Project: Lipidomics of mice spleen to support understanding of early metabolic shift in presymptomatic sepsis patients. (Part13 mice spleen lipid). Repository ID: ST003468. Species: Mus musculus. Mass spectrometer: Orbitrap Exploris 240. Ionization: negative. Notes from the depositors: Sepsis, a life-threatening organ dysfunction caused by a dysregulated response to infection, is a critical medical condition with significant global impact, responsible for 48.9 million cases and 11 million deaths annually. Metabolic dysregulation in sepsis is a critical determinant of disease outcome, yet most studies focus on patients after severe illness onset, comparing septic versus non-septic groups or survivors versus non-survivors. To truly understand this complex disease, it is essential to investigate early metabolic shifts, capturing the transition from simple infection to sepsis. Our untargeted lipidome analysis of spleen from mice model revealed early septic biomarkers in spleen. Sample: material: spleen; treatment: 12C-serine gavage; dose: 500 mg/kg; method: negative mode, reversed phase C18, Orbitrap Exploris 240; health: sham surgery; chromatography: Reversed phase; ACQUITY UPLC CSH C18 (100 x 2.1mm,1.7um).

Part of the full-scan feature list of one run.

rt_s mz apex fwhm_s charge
452 982.088 6.9e5 8 -
452 811.127 5.2e5 7 -
452 203.074 4.6e5 12 -
452 567.087 3.5e5 8 1
452 946.157 3.4e5 9 -
452 888.107 3.0e5 6 -
452 744.026 2.7e5 6 -
452 900.498 2.4e5 8 -
453 203.087 1.3e6 8 -
453 744.209 8.8e5 7 -
453 962.082 7.1e5 8 1
453 832.511 5.8e5 8 -
453 943.023 4.1e5 8 -
453 909.150 3.7e5 8 -
453 580.495 3.1e5 6 -
453 921.565 3.1e5 10 -
453 201.071 3.0e5 6 -
453 887.109 2.6e5 7 -
453 786.527 2.1e5 13 -
453 842.548 2.1e5 10 -
453 893.158 1.8e6 9 1
453 854.580 9.6e5 11 1
453 855.133 5.5e5 9 1
453 854.134 4.7e5 8 -
453 953.180 2.6e5 10 -
454 820.154 2.1e6 8 -
454 745.565 3.4e5 6 -
454 920.205 3.0e5 7 -
454 815.132 2.4e5 5 -
455 931.152 4.0e5 10 -
455 833.515 2.3e5 12 -
455 1043.174 2.2e5 8 1
456 744.562 7.2e5 6 -
457 655.069 2.7e5 3 -
457 1068.493 2.4e5 9 -
457 792.531 6.3e5 8 -
457 686.150 6.2e5 9 1
457 878.120 3.6e5 7 -
457 373.045 3.4e5 9 -
457 854.523 3.1e5 11 1
458 933.521 5.6e5 7 -
458 967.175 4.3e5 8 1
458 916.166 3.8e5 7 -
458 879.119 3.3e5 7 -
458 857.124 3.2e5 14 1
459 505.051 1.4e6 6 1
459 685.150 8.7e5 10 -
459 641.105 7.8e5 6 1
459 673.135 7.5e5 6 1
459 907.107 5.4e5 6 1
459 1000.505 5.2e5 10 1
459 860.518 2.6e5 9 -
459 794.530 2.4e5 10 -
459 819.550 2.4e5 8 1
459 870.547 1.8e6 9 1
459 829.193 1.4e6 8 1
459 900.120 5.7e5 9 1
459 891.090 4.5e5 8 -
459 923.140 3.6e5 14 1
459 793.534 2.9e5 8 -
459 639.127 2.7e5 6 1
459 1081.164 2.5e5 6 -
459 637.147 2.2e5 5 -
460 836.544 1.8e6 8 1
460 757.191 1.7e6 7 1
460 445.084 1.1e6 7 1
460 932.518 9.9e5 8 -
460 952.096 8.8e5 8 1
460 938.534 4.5e5 10 1
460 1062.475 2.4e5 8 -
461 820.188 2.2e6 8 1
461 872.185 2.2e6 5 -
461 672.137 2.1e6 7 -
461 847.087 6.4e5 8 1
461 942.068 4.6e5 8 1
461 917.167 3.7e5 7 1
461 828.196 3.3e5 8 -
461 890.090 5.3e5 7 -
461 970.093 2.4e5 18 -
461 683.172 2.3e5 12 1
461 859.115 2.3e5 7 -
462 944.066 5.6e5 7 1
463 688.492 2.7e5 9 1
463 915.090 2.5e5 8 1
464 299.002 2.8e5 18 -
464 966.104 2.5e5 16 -
465 341.049 2.2e5 20 -
467 221.842 3.2e5 14 -
467 207.837 2.3e5 15 -
467 205.840 2.3e5 15 -
468 852.063 1.6e6 8 1
468 844.032 6.0e5 7 1
468 842.034 3.8e5 7 1
468 854.061 1.9e6 9 1
469 210.950 6.0e5 23 -
470 862.092 1.7e6 8 1
470 1020.016 2.3e5 9 1
470 932.100 8.0e5 8 -
470 929.132 5.0e5 9 1
470 872.118 4.5e5 8 1
470 524.081 2.3e5 7 1
471 896.186 8.8e5 8 -
471 903.154 8.3e5 8 1
471 933.106 8.1e5 8 1
471 815.175 7.8e5 8 1
471 830.582 6.9e5 10 -
471 1011.127 5.4e5 9 1
471 1030.046 4.8e5 7 1
471 819.156 4.6e5 14 1
471 941.159 3.5e5 9 1
471 961.053 2.5e5 9 1
471 884.192 2.2e5 9 -
472 521.083 2.2e6 7 1
472 922.076 9.4e5 9 1
472 897.188 9.0e5 8 -
472 898.188 8.8e5 8 1
472 956.151 3.2e5 7 1
472 968.096 2.9e5 16 1
472 1040.075 2.8e5 5 1
472 803.105 1.4e6 12 1
472 1007.148 1.4e6 9 1
472 896.563 3.6e5 13 -
472 814.538 2.3e5 8 1
472 870.480 2.2e5 9 -
473 878.591 9.7e5 10 1
473 863.163 7.3e5 10 1
473 806.495 6.2e5 9 1
473 1028.048 5.0e5 7 1
473 958.060 3.7e5 12 1
473 952.175 3.2e5 7 -
473 936.452 2.6e5 7 1
473 958.533 2.2e5 9 1
474 219.845 5.2e5 14 -
474 868.465 3.8e5 9 1
474 1038.077 3.5e5 8 1
474 493.242 3.1e5 18 -
474 892.171 3.0e5 8 -
474 874.482 2.2e5 9 -
475 764.544 5.2e5 4 1
476 897.567 2.3e5 12 1
477 1050.153 1.7e6 7 1
477 1035.090 1.4e6 16 -
477 1100.134 2.7e5 5 -
477 773.533 2.7e5 10 -
477 595.124 2.2e5 11 -
478 877.124 5.4e5 11 -
478 1067.121 3.1e5 5 -
478 996.196 2.4e5 5 -
479 1147.094 2.7e5 4 -
479 1057.042 2.5e5 3 -
480 896.153 1.2e6 8 1
480 972.222 1.1e6 10 1
480 1064.228 6.3e5 3 -
480 1068.065 6.3e5 14 1
480 1043.177 5.4e5 6 1
480 878.124 5.0e5 7 1
480 997.124 4.8e5 12 -
480 1101.053 3.0e5 4 -
480 790.538 2.9e5 5 -
480 970.162 2.8e5 6 -
480 1091.180 2.5e5 5 -
481 1019.221 1.6e6 10 -
481 203.074 1.1e6 9 -
481 730.178 8.1e5 11 -
481 985.214 8.1e5 8 1
481 957.123 6.3e5 8 -
481 836.581 6.0e5 10 1
481 1053.106 5.9e5 6 -
481 242.056 5.6e5 6 -
481 1065.218 4.7e5 9 1
481 940.167 4.6e5 10 -
482 670.120 1.5e6 8 1
482 1079.112 7.1e5 5 1
482 1063.228 4.7e5 11 -
482 238.063 4.5e5 8 -
482 311.169 4.2e5 24 -
482 866.162 4.1e5 5 -
482 1076.111 3.8e5 8 -
482 1071.064 2.9e5 6 -
482 299.044 1.7e6 8 -
482 976.233 1.1e6 7 -
482 1071.179 6.8e5 10 1
482 237.813 5.7e5 8 -
482 996.125 5.6e5 7 -
482 995.125 5.4e5 12 -
482 1090.106 5.3e5 8 -
482 878.215 4.8e5 16 -
482 1065.116 4.2e5 6 -
482 931.225 4.0e5 6 -
482 655.159 3.7e5 10 -
482 238.305 3.6e5 6 -
482 237.805 3.4e5 8 -
482 440.888 3.2e5 12 -
483 952.133 1.6e6 6 -
483 508.122 1.4e6 8 -
483 956.123 1.2e6 8 -
483 1049.117 1.0e6 5 -
483 203.082 8.6e5 10 -
483 317.072 8.1e5 8 -
483 1005.153 7.2e5 6 1
483 1091.105 5.9e5 13 -
483 999.124 4.3e5 10 -
483 238.056 3.9e5 7 -
483 288.937 3.6e5 21 -
483 519.104 2.8e5 8 -
483 732.176 2.4e5 7 -
483 1020.222 1.6e6 10 -
483 742.161 1.5e6 7 -
483 304.914 1.2e6 14 -
483 729.177 1.1e6 7 -
483 939.178 7.6e5 4 -
483 787.164 6.4e5 7 -
483 865.162 5.7e5 17 -
483 1047.116 5.0e5 9 -
483 1078.111 4.9e5 6 -
483 1093.103 4.9e5 12 -
483 894.481 4.6e5 8 -
483 238.312 4.4e5 8 -
483 969.167 4.3e5 12 -
483 998.123 4.0e5 12 -
483 1077.111 3.6e5 8 -
484 509.119 1.2e6 5 -
484 1036.088 9.4e5 13 1
484 1070.066 6.2e5 9 -
484 988.211 4.9e5 8 -
484 1027.195 4.9e5 9 -
484 1054.102 3.9e5 12 -
484 243.053 2.6e5 9 -
485 669.119 2.0e6 8 -
485 203.087 1.9e6 14 -
485 741.160 1.9e6 8 -
485 937.181 7.7e5 7 -
485 938.182 7.7e5 5 -
485 201.071 5.5e5 10 -
485 995.195 3.5e5 11 -
485 887.564 8.3e5 8 1
485 1092.103 6.7e5 12 -
485 242.943 5.2e5 16 -
485 731.176 5.1e5 15 -
486 766.530 9.8e5 10 -
486 1055.103 4.9e5 10 -
487 1043.178 3.3e5 8 -
487 805.197 3.8e5 8 -
488 861.182 8.0e5 9 -
488 803.196 5.9e5 31 -
488 744.026 5.0e5 6 -
488 863.182 4.2e5 5 -
489 653.086 2.2e6 7 1
489 744.209 1.5e6 7 1
489 1053.153 6.1e5 21 -
489 671.098 1.4e6 7 1
489 813.127 6.0e5 7 1
489 860.185 5.9e5 10 -
489 812.128 5.8e5 10 -
489 832.511 5.5e5 9 -
490 908.148 5.5e5 7 -
490 930.114 3.2e5 7 -
491 862.184 5.8e5 10 -
491 796.598 5.4e5 7 -
491 852.573 3.7e5 8 -
491 887.112 2.4e5 5 -
491 811.127 9.5e5 8 -
491 892.172 8.2e5 12 -
491 865.592 5.2e5 10 1
492 859.184 7.2e5 10 -
492 854.591 7.1e5 10 1
492 862.597 5.3e5 10 -
492 959.054 5.0e5 7 -
492 984.089 3.7e5 6 -
492 877.159 3.4e5 8 -
492 931.110 3.3e5 5 -
492 945.081 2.5e5 7 -
492 919.207 2.4e5 7 -
492 994.174 2.3e5 7 -
493 921.084 3.7e5 6 -
493 982.089 2.7e5 8 -
493 909.150 2.5e5 4 -
493 916.112 2.4e5 5 -
493 962.049 4.6e5 7 1
493 970.082 4.2e5 6 1
493 782.494 3.8e5 5 -
493 920.082 3.7e5 7 -
493 1055.041 3.4e5 7 1
494 828.576 2.0e6 12 1
494 958.054 5.4e5 9 -
494 863.600 3.8e5 7 -
494 790.537 3.8e5 14 -
494 1103.052 2.9e5 9 -
494 879.194 1.8e6 9 1
494 960.051 6.8e5 8 -
494 1163.107 3.2e5 6 1
494 790.557 2.4e5 12 -
495 810.566 6.3e5 10 1
495 1057.042 5.1e5 8 1
495 1145.093 4.8e5 8 1
495 968.086 3.3e5 9 -
496 1131.133 4.0e5 8 -
496 1132.134 4.8e5 8 1
496 1102.052 3.6e5 8 -
497 875.158 1.5e6 16 1
497 445.084 5.7e5 9 1
497 713.145 3.4e5 16 -
498 595.099 9.0e5 8 1
498 1085.128 8.8e5 8 1
498 757.191 5.8e5 8 1
498 967.174 3.6e5 11 1
498 1046.115 2.7e5 20 1
498 877.122 4.8e5 11 1
499 892.085 1.5e6 8 1
499 793.169 1.1e6 7 1
499 814.500 9.2e5 9 1
499 902.114 9.0e5 8 1
499 820.189 7.2e5 7 1
499 876.469 5.8e5 10 1
499 882.056 4.6e5 8 1
499 1054.157 3.3e5 10 1
499 944.457 3.2e5 9 1
499 829.193 2.8e5 6 1
500 937.181 1.2e6 7 1
500 1090.111 3.6e5 16 1
500 882.486 3.0e5 9 -
500 969.171 3.0e5 11 -
500 804.106 3.2e5 14 -
500 1005.162 2.8e5 8 1
501 805.104 3.4e5 9 -
502 1007.148 8.5e5 10 1
502 963.121 6.0e5 8 1
502 803.104 4.1e5 13 -
502 956.151 3.0e5 8 1
503 929.132 7.8e5 9 1
504 992.072 7.0e5 9 1
504 933.127 5.9e5 8 -
504 982.043 5.6e5 7 1
505 727.108 6.4e5 9 1
505 952.052 2.9e5 15 1
505 962.083 2.1e5 8 -
506 934.128 3.6e5 7 -
507 817.157 1.0e6 12 1
507 729.107 3.1e5 10 1
508 836.542 3.6e5 10 1
508 740.523 1.4e6 12 1
508 812.544 1.3e6 10 1
508 804.197 4.2e5 33 -
508 855.132 2.6e5 14 1
509 790.537 4.0e5 9 1
509 840.575 2.9e5 9 1
509 440.889 2.1e5 47 -
510 935.117 3.7e5 14 -
510 853.134 2.5e5 14 -
511 953.122 1.2e6 9 1
511 1097.086 8.3e5 9 1
511 1023.091 3.5e5 16 -
511 762.565 2.3e5 18 1
511 1052.041 2.1e5 9 1
512 772.528 2.0e6 13 1
512 1105.982 6.2e5 17 1
512 863.162 5.6e5 8 1
512 1118.009 4.6e5 9 1
512 1116.012 3.8e5 9 1
512 936.115 3.1e5 12 -
512 937.112 3.0e5 9 1
512 1027.161 2.5e5 9 1
512 1042.014 2.4e5 15 1
512 1107.980 8.7e5 17 1
512 1044.011 2.8e5 15 1
514 1026.164 2.1e5 7 -
519 1024.090 3.2e5 17 1
521 812.581 2.0e6 11 1
521 1097.953 3.1e5 16 1
522 970.081 3.3e5 9 1
522 567.088 4.0e5 9 -
522 937.182 2.6e5 8 1
523 748.528 8.3e5 9 1
523 1026.071 6.6e5 11 1
523 1007.146 7.1e5 18 1
523 951.166 3.1e5 11 1
523 1016.038 2.9e5 9 1
523 521.083 2.8e5 10 -
524 743.139 1.9e6 13 1
524 947.181 1.1e6 12 1
524 833.189 6.1e5 12 1
524 1018.038 4.5e5 9 1
524 801.126 4.2e5 11 1
524 879.195 4.1e5 12 1
524 896.187 3.7e5 11 1
524 968.085 3.5e5 11 1
524 960.052 2.1e5 11 1
525 1029.067 4.1e5 11 -
527 869.165 6.8e5 11 1
527 881.194 2.5e5 11 1
528 892.175 2.7e5 15 -
529 778.560 2.6e5 10 -
529 709.552 2.3e5 9 1
529 891.176 2.6e5 14 -
531 764.523 4.1e5 11 1
531 913.581 3.7e5 9 1
531 221.842 4.3e5 47 -
531 906.584 2.8e5 11 1
532 205.840 3.0e5 46 -
533 219.845 6.4e5 45 -
